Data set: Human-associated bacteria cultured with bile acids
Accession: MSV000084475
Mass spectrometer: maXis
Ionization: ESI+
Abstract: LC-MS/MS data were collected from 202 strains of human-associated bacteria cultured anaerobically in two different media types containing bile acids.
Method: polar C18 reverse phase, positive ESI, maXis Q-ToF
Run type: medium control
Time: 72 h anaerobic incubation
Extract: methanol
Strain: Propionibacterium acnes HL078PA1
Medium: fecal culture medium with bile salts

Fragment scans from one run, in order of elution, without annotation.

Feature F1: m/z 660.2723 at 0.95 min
strong (>30%): 246.134
medium (5-30%): 97.029 113.044 133.050 136.062 152.059 171.073 200.129 211.059 218.143 219.146 228.123 231.066 247.138 339.161 396.185 416.105 421.055 470.759 510.472 530.231 642.266

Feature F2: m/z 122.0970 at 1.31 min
strong (>30%): 77.039 79.054 103.054 105.070
medium (5-30%): 80.056 81.936 91.054 95.048 106.074 107.076 109.055 110.046

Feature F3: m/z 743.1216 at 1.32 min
strong (>30%): 622.028
medium (5-30%): 98.032 105.070 106.074 122.093 127.086 211.058 244.132 245.117 275.008 367.090 373.037 403.148 472.016 477.990 495.219 496.029 532.179 547.497 590.147 633.760 701.086

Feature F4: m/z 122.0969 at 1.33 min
strong (>30%): 77.039 79.054 103.054 105.071
medium (5-30%): 78.046 80.058 91.060 94.028 95.047 104.058 105.044 106.072 118.065 122.096
weak (<5%): 90.946

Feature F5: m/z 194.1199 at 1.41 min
strong (>30%): 107.048 135.044
medium (5-30%): 78.040 83.939 84.083 84.960 91.052 96.047 97.030 101.057 115.978 116.065 121.069 125.039 131.056 132.013 134.036 136.045 141.061 145.080 168.924 176.025

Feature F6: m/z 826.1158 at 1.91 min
strong (>30%): 188.071 622.028
medium (5-30%): 189.076 205.093 206.100 623.029
weak (<5%): 97.028 130.069 144.088 205.022 393.980 539.996 587.946 588.010 624.036 630.716 656.896 704.291 810.297

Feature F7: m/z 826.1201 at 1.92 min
strong (>30%): 188.069 622.028
medium (5-30%): 189.073 205.097 623.032
weak (<5%): 118.066 130.063 146.059 152.056 205.069 206.101 228.089 399.095 403.157 418.064 540.011 541.019 621.961 648.394 667.256 670.525 791.607

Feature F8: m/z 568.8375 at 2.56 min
strong (>30%): 230.114 399.229
medium (5-30%): 86.097 129.102 155.083 171.078 177.107 198.131 211.145 215.140 226.159 229.157 231.115 232.112 286.144 286.180 294.184 339.204 383.236 400.235 468.246 567.318

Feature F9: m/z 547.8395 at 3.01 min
strong (>30%): 86.098 376.218 376.714
medium (5-30%): 112.050 156.084 176.094 177.110 183.150 211.147 231.172 235.072 288.682 313.699 362.223 362.724 365.152 415.243 418.188 431.255 465.689 513.749 515.122

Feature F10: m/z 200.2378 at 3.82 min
strong (>30%): 91.053 116.143 200.236
medium (5-30%): 84.958 86.957 88.951 114.126 114.921 114.987 125.010 128.948 131.944 132.926 140.958 145.055 150.938 161.920 168.902 172.083 172.946 176.985 198.134

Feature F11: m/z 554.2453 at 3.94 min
strong (>30%): 554.245
medium (5-30%): 519.233 536.222 537.244
weak (<5%): 152.082 180.890 181.064 194.081 217.136 226.085 228.138 305.164 319.256 342.971 365.674 386.094 409.218 423.283 466.984 489.281 502.208 539.249

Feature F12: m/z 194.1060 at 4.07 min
strong (>30%): 135.044
medium (5-30%): 79.054 103.022 107.047 110.976 123.962 131.913 136.043 150.026 151.097 153.958 157.032 167.089 173.049 174.038 175.074 190.963

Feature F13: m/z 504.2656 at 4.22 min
strong (>30%): 504.264
medium (5-30%): 120.080 156.077 179.148 214.895 266.930 327.005 333.168 360.028 365.192 376.923 378.897 396.101 399.697 400.986 440.837 468.245 469.248 472.249 486.029 486.247 490.252

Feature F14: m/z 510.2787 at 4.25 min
strong (>30%): 510.280
medium (5-30%): 211.112 213.087 226.971 243.066 244.130 252.076 260.124 264.964 290.864 300.987 330.864 353.854 382.814 396.790 407.203 422.849 447.274 454.922 474.258 480.943 508.215

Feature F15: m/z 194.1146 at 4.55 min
strong (>30%): 107.049 135.044
medium (5-30%): 97.992 101.079 118.910 152.104 165.118 174.107 175.039
weak (<5%): 132.003

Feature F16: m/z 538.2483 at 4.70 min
strong (>30%): 538.247
medium (5-30%): 84.080 84.958 188.925 196.935 200.951 250.180 262.923 276.891 299.127 310.910 320.880 346.878 367.163 374.833 400.928 426.953 460.838 465.257 503.229 520.244 521.240

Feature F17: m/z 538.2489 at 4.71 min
strong (>30%): 538.253
medium (5-30%): 140.065 275.984 279.873 287.145 294.909 296.925 317.837 324.892 342.934 364.857 368.825 382.109 382.314 389.062 439.135 442.846 471.215 500.997 502.227 504.232 521.244

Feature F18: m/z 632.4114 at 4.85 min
strong (>30%): 355.263
medium (5-30%): 337.254 356.268 357.269 373.275 374.275 431.276 447.243 465.251 466.258 483.261
weak (<5%): 410.256 428.268 429.234 432.282 437.274 448.245 467.260

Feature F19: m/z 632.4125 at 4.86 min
strong (>30%): 355.264
medium (5-30%): 356.267 373.272 431.276 447.241 465.256 466.257
weak (<5%): 227.145 245.159 337.247 357.273 374.275 401.260 410.253 419.762 428.265 428.769 432.281 437.277 448.243 483.265

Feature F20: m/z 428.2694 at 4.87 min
strong (>30%): 355.264 356.266
medium (5-30%): 245.155 373.272 411.222
weak (<5%): 147.118 159.117 213.167 215.179 227.180 247.167 261.184 337.252 357.269

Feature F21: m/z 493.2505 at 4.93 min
strong (>30%): 429.231 447.242 465.249
medium (5-30%): 80.948 82.944 255.118 266.062 393.217 394.209 411.219 412.223 416.257 430.230 431.274 433.302 437.123 447.098 448.244 454.253 466.251 467.262 483.259

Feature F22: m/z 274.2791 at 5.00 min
strong (>30%): 84.961 140.917 153.939 158.926 160.127 161.134 171.047 186.142 195.006 196.065 213.165 214.043 215.012 227.094 228.035 230.249 232.939 239.184 241.193 248.063 254.254 259.922

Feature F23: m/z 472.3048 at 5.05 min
strong (>30%): 472.301
medium (5-30%): 200.952 454.295
weak (<5%): 152.054 162.922 170.955 190.939 220.934 224.905 232.874 237.096 250.001 290.876 305.186 306.905 360.884 383.997 390.055 402.107 406.841 432.283 456.314

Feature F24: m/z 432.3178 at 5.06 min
strong (>30%): 81.073 105.071 121.100 124.013 136.919 158.978 164.919 175.093 176.975 201.165 234.147 251.998 252.157 291.102 304.189 312.854 321.257 337.254 341.015 396.859 414.297 415.308

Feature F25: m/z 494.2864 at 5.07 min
strong (>30%): 494.283
medium (5-30%): 82.948 105.071 120.985 137.053 140.068 168.935 220.934 251.087 272.114 276.996 314.895 318.162 341.058 351.951 400.841 410.766 412.990 428.263 447.242 453.266 492.278

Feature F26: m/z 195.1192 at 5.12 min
strong (>30%): 107.048 135.044
medium (5-30%): 84.959 108.050 109.102 136.050 142.969 152.950

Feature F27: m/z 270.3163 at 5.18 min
strong (>30%): 186.221 270.318
medium (5-30%): 84.964 85.103 90.999 93.072 102.128 103.132 109.098 123.039 123.893 136.012 140.917 180.023 187.224 196.897 197.104 204.936 206.918 217.055 226.218 268.266

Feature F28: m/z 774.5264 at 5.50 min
strong (>30%): 437.196
medium (5-30%): 120.083 157.084 158.964 184.075 200.074 255.057 263.141 288.931 298.889 304.909 320.998 372.901 382.972 420.193 438.202 439.191 480.820 504.560 573.072 673.172 772.302

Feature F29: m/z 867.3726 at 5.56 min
strong (>30%): 453.167
medium (5-30%): 90.976 120.081 128.958 136.075 155.083 169.133 183.148 225.092 226.951 266.901 345.124 368.113 377.214 413.856 454.181 501.280 582.030 600.733 716.972 723.370 758.781

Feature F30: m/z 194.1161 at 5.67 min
strong (>30%): 107.050 135.046
medium (5-30%): 79.057 92.901 102.026 136.045 148.022 154.972 159.101 194.113
weak (<5%): 171.795

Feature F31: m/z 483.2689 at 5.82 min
strong (>30%): 437.263 438.265
medium (5-30%): 439.271
weak (<5%): 90.978 102.052 129.071 177.169 181.082 204.136 278.892 300.928 331.143 393.832 395.317 424.830 437.972 454.256 455.276 456.279

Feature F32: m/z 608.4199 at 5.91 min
strong (>30%): 357.278
medium (5-30%): 275.199 358.282 359.288 421.276 431.245 432.244 449.255 450.257 467.270 468.273
weak (<5%): 121.100 149.131 175.146 177.166 243.208 339.270 395.214 403.266 412.285 421.781 449.738

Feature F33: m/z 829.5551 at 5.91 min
strong (>30%): 437.192 437.264 829.552
medium (5-30%): 415.280 416.293 438.195 438.268 439.276
weak (<5%): 184.076 358.283 438.372 633.408 635.380 775.537 825.554 826.554

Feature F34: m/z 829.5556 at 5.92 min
strong (>30%): 437.265 438.268
medium (5-30%): 415.280 437.194 438.192 439.270
weak (<5%): 416.280 433.245 433.285 827.546 829.548

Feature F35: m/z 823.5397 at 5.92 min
strong (>30%): 437.264 449.257 823.541
medium (5-30%): 288.128 415.279 416.291 431.244 432.261 437.197 450.257 467.268 467.660 609.886 618.379 619.411 620.905 627.382 627.904 628.391
weak (<5%): 468.303 548.252 618.896

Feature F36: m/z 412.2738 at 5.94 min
strong (>30%): 357.277
medium (5-30%): 121.101 147.116 215.179 221.151 261.183 275.201 321.257 358.283 395.228
weak (<5%): 107.086 119.085 135.115 149.132 161.133 175.147 189.167 207.139 229.196 235.173 243.211 248.175

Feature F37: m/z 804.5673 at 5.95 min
strong (>30%): 415.282
medium (5-30%): 416.285 433.292
weak (<5%): 357.279 434.296 608.421

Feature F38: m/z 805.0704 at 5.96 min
strong (>30%): 415.282
medium (5-30%): 416.285 433.293
weak (<5%): 357.278 417.288 434.296

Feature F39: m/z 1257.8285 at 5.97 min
strong (>30%): 473.242
medium (5-30%): 474.245 475.240 476.244 829.552 865.537
weak (<5%): 415.285 473.181 866.521 867.523

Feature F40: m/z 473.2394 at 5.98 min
strong (>30%): 415.281
medium (5-30%): 80.948 82.947 83.022 155.118 231.072 364.376 395.227 413.237 413.459 415.743 416.281 431.255 432.265 433.290 437.274 438.270 449.255 467.272
weak (<5%): 95.009 95.087 422.250

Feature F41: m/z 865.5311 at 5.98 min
strong (>30%): 473.240 475.239
medium (5-30%): 80.948 82.944 357.283 431.252 437.258 438.273 474.239 548.254
weak (<5%): 82.064 158.968 423.216 437.199 440.259 479.126 488.993 531.217 621.105 633.149 823.579 824.539

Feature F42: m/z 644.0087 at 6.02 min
strong (>30%): 437.265
medium (5-30%): 251.008 253.182 301.079 304.949 415.273 425.764 431.249 438.263 439.001 439.267 456.265 459.164 473.245 501.235 502.849 505.251 573.226 579.201 589.275 596.216 601.212

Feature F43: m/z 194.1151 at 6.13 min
strong (>30%): 107.049 135.044
medium (5-30%): 83.049 91.057 100.934 114.065 130.932 135.016 155.970 194.115

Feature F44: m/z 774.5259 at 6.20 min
strong (>30%): 226.950 437.194 438.199
medium (5-30%): 90.976 158.965 184.071 200.954 216.919 300.899 334.003 348.907 368.885 368.972 372.891 390.898 421.822 430.910 439.194 458.878 500.864 570.768 675.594

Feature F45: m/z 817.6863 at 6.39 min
strong (>30%): 184.072
medium (5-30%): 158.966 183.150 185.077 200.952 203.064 208.002 216.944 226.948 352.916 360.323 501.795 517.305
weak (<5%): 86.096 104.104 184.901 247.133 256.960 409.197 477.184 513.216 775.005

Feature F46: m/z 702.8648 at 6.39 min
strong (>30%): 184.074 226.949
medium (5-30%): 83.059 90.973 128.950 129.102 158.963 200.951 223.905 254.971 276.969 281.052 310.134 314.861 356.097 362.324 363.077 365.141 377.236 435.264 627.053 665.969

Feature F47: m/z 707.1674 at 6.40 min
strong (>30%): 184.073 184.890 707.170
medium (5-30%): 121.102 128.954 135.116 174.954 185.072 200.950 226.951 228.954 249.257 304.857 310.931 360.314 371.211 378.918 455.206 515.097 538.372 690.536 703.401

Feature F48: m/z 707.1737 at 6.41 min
strong (>30%): 184.073 707.174
medium (5-30%): 177.166 199.862 200.951 226.950 227.956 242.942 292.028 294.857 310.833 312.833 336.925 377.244 435.912 437.201 463.354 464.206 480.889 505.011 573.229 664.209

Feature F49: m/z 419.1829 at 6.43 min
strong (>30%): 419.184
medium (5-30%): 80.948 83.057 137.134 158.965 170.964 194.064 221.056 226.962 240.231 241.180 267.045 278.222 282.970 283.138 285.109 290.990 311.301 321.141 361.238 370.249 413.831

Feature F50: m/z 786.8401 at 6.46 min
strong (>30%): 184.074 310.924
medium (5-30%): 86.099 128.954 135.006 146.978 174.953 200.953 226.951 238.928 242.940 360.795 378.916 392.836 392.877 446.912 464.315 522.354 582.895 630.618 681.820 715.320

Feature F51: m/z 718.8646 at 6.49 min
strong (>30%): 184.073 200.949 310.927
medium (5-30%): 90.977 137.059 146.986 158.962 174.952 200.239 226.953 242.947 252.882 310.837 366.187 378.916 386.866 417.326 430.851 437.188 442.889 444.854 446.899

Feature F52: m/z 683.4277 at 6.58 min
strong (>30%): 683.431
medium (5-30%): 90.976 166.087 184.887 197.118 200.959 245.104 276.982 317.218 322.080 352.920 359.034 362.865 390.208 402.886 422.282 430.109 431.848 527.212 652.076 679.468 681.473

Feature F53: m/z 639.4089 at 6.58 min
strong (>30%): 639.411
medium (5-30%): 90.978 133.983 158.975 174.955 200.957 226.955 242.933 264.274 292.173 296.222 296.866 296.914 299.022 301.143 305.207 352.840 437.192 449.287 594.996 623.459 635.373

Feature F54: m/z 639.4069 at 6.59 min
strong (>30%): 639.407
medium (5-30%): 80.945 90.976 119.086 164.925 184.886 200.953 226.947 233.102 238.940 250.179 277.339 301.154 308.227 311.294 320.863 346.990 350.201 421.248 438.788 568.193 600.958

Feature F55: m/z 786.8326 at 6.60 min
strong (>30%): 184.073 378.917
medium (5-30%): 90.979 158.961 174.954 196.860 200.949 242.942 244.845 253.293 310.926 380.824 380.919 446.892 460.174 468.972 514.885 582.868 584.215 589.362 725.509 742.463

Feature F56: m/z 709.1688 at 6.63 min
strong (>30%): 707.176 709.168
medium (5-30%): 116.053 125.003 128.146 129.146 139.117 158.962 182.891 184.076 185.085 200.954 212.927 217.077 282.277 284.815 286.841 297.042 422.854 437.210 515.896 707.499

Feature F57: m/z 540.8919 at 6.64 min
strong (>30%): 200.951 311.293
medium (5-30%): 141.056 158.965 174.963 226.874 230.043 235.113 252.873 256.263 282.274 283.265 284.291 284.809 295.114 299.062 302.306 320.863 471.198 538.345
weak (<5%): 240.267 423.359

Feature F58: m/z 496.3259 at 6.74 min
strong (>30%): 83.060 90.976 158.964 226.950 496.326
medium (5-30%): 120.985 162.911 184.880 193.119 226.879 227.960 241.086 309.281 319.089 361.025 362.925 365.179 381.143 452.996 457.306 493.764 494.351

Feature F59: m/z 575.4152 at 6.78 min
strong (>30%): 575.414
medium (5-30%): 89.059 158.965 184.889 200.951 276.158 333.249 346.263 347.786 393.226 402.751 438.210 438.256 439.206 445.961 505.160 529.496 573.364
weak (<5%): 141.092 268.938 505.235 573.498

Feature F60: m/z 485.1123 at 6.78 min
strong (>30%): 77.036 128.953 139.109 186.923 200.938 211.031 213.243 216.925 228.234 230.248 239.026 256.266 266.174 284.121 284.813 324.862 365.220 437.256 456.294 483.229 483.331 483.531
